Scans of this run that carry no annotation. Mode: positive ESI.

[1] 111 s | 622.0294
168.0030:9 257.9791:11 285.0018:9 290.9323:10 291.9370:10 343.2608:9 393.9708:9 455.9793:13 461.0296:11 622.0308:100

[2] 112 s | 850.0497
175.9886:9 190.9534:8 228.9132:9 349.1056:8 675.9802:15 702.5483:9 729.4854:10 808.0007:100 809.0016:9 850.0485:45

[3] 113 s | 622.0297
164.9231:7 225.9345:8 285.9488:7 354.9506:6 385.1144:6 387.0006:8 477.9874:9 540.0115:10 579.0019:7 622.0281:100

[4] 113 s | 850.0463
369.9615:11 379.0080:8 479.0014:9 502.9675:9 561.9166:8 575.8325:9 807.8544:9 807.9993:100 809.0145:15 850.0501:25

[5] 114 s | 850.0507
254.9752:11 451.9527:9 583.9711:9 675.9709:17 712.9584:11 731.0640:8 807.0834:8 807.9963:100 809.0020:25 850.0414:56

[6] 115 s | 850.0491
233.0211:12 314.9304:14 319.1393:12 343.0410:14 616.0162:16 675.9821:21 718.2825:13 808.0024:100 809.0076:28 850.0522:42

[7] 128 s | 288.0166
161.0489:15 162.0540:100 177.0548:14 240.1925:18 242.0155:43 243.9857:14 268.1329:17 270.0103:25 271.1735:15 282.8857:17

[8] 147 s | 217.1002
134.9810:15 144.0794:100 145.0792:15 156.0686:13 162.0182:12 167.0032:11 172.1030:12 174.0025:12 176.2069:15 217.1005:77

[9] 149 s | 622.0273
127.0414:14 173.9893:11 211.0423:15 233.0395:15 246.9221:13 267.9393:13 288.9326:13 470.1020:13 540.0056:13 622.0250:100

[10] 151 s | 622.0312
188.0010:9 247.9345:8 287.9468:12 356.7005:8 400.0398:7 413.9772:11 476.0030:9 539.9893:8 592.9616:9 622.0286:100

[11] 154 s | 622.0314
246.9350:8 248.9176:11 331.9601:11 348.9182:8 422.0304:8 518.5847:8 541.9702:9 551.5320:10 561.0387:10 622.0355:100

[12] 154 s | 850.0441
224.0255:14 381.1063:14 435.9444:16 476.0244:16 538.0151:14 675.9682:15 715.8386:16 807.9984:100 808.9940:21 850.0498:68

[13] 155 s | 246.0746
107.0524:10 109.0655:9 144.0426:10 149.0572:7 163.0005:7 165.0569:12 174.9032:10 241.0184:6 246.0749:100

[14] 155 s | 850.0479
246.0713:13 276.9678:11 383.0329:10 394.2202:9 632.0183:11 675.9834:10 680.4677:9 807.9938:100 809.0136:24 850.0446:28

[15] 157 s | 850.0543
224.0214:10 453.9279:9 563.9522:14 675.9777:17 677.0065:11 807.8578:9 808.0019:100 808.9949:26 845.9504:9 850.0488:68

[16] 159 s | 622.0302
194.0814:7 249.9354:9 259.9534:7 269.9321:13 280.0480:15 396.9704:13 437.9808:10 520.0313:8 558.0387:11 622.0266:100

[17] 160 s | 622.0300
210.9211:9 250.9314:12 270.0315:9 341.0469:9 415.9669:20 465.0792:9 522.9575:11 528.9855:10 540.0132:21 622.0333:100

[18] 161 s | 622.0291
93.0243:8 138.0517:10 151.0886:6 232.9215:6 247.9935:7 455.9814:6 477.9956:12 506.0222:7 574.9076:8 622.0269:100

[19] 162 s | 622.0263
217.1054:12 218.0215:9 258.0150:8 269.9361:18 290.9897:8 312.9794:8 393.9648:10 396.1791:9 540.0080:21 622.0333:100

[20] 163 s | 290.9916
127.0423:17 133.9679:16 211.0375:43 227.0322:10 250.1908:14 266.9277:11 267.0166:10 273.8945:14 285.0122:10 290.9931:100

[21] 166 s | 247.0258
107.0509:13 121.0630:24 147.1225:15 149.0598:100 150.0635:20 187.0188:14 201.0255:16 225.0259:13 229.0211:63 235.8835:15

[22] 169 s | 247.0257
79.0568:17 121.0654:33 149.0599:100 185.1175:10 187.0076:43 189.0495:18 190.9512:9 201.0237:48 205.0123:10 229.0099:46

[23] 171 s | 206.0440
120.0819:8 132.0834:8 146.0052:10 146.0625:9 163.0013:12 178.0449:26 185.0087:9 185.0473:9 194.0256:10 206.0477:100

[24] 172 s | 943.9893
171.0439:13 197.0151:14 290.9959:17 309.0810:13 390.9398:12 451.5024:11 675.0027:9 696.9832:9 818.0826:11 943.9843:100

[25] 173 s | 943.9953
211.0321:21 257.9851:15 290.9936:17 301.0916:10 455.0164:11 574.9561:12 701.4822:11 789.9854:10 827.0024:10 944.0026:100

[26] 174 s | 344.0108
187.0112:37 220.9983:23 223.0288:100 238.9987:47 241.0443:38 275.0200:32 302.9907:49 318.9575:52 320.9930:77 336.9659:25

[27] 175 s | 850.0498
166.0342:10 290.9857:19 317.9444:10 321.0725:10 344.9705:8 675.9785:22 807.9955:100 808.9949:22 810.0259:9 850.0608:26

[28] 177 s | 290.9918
206.9746:14 210.9892:14 211.0340:37 247.0786:14 248.0569:14 264.0253:17 267.0282:13 271.2014:13 289.1148:19 290.9928:100

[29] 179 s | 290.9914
164.0472:6 165.0647:6 204.0090:5 211.0343:30 213.9905:4 231.0243:5 232.1223:6 258.0635:5 264.0641:5 290.9906:100

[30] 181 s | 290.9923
107.0555:6 107.0723:6 156.0888:7 164.0373:6 211.0328:66 230.0447:7 231.0305:6 258.1018:8 289.1161:6 290.9916:100

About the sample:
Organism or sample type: Mus musculus
Mass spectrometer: maXis
Treatment: poly I:C, Streptococcus
Material: urine
Project: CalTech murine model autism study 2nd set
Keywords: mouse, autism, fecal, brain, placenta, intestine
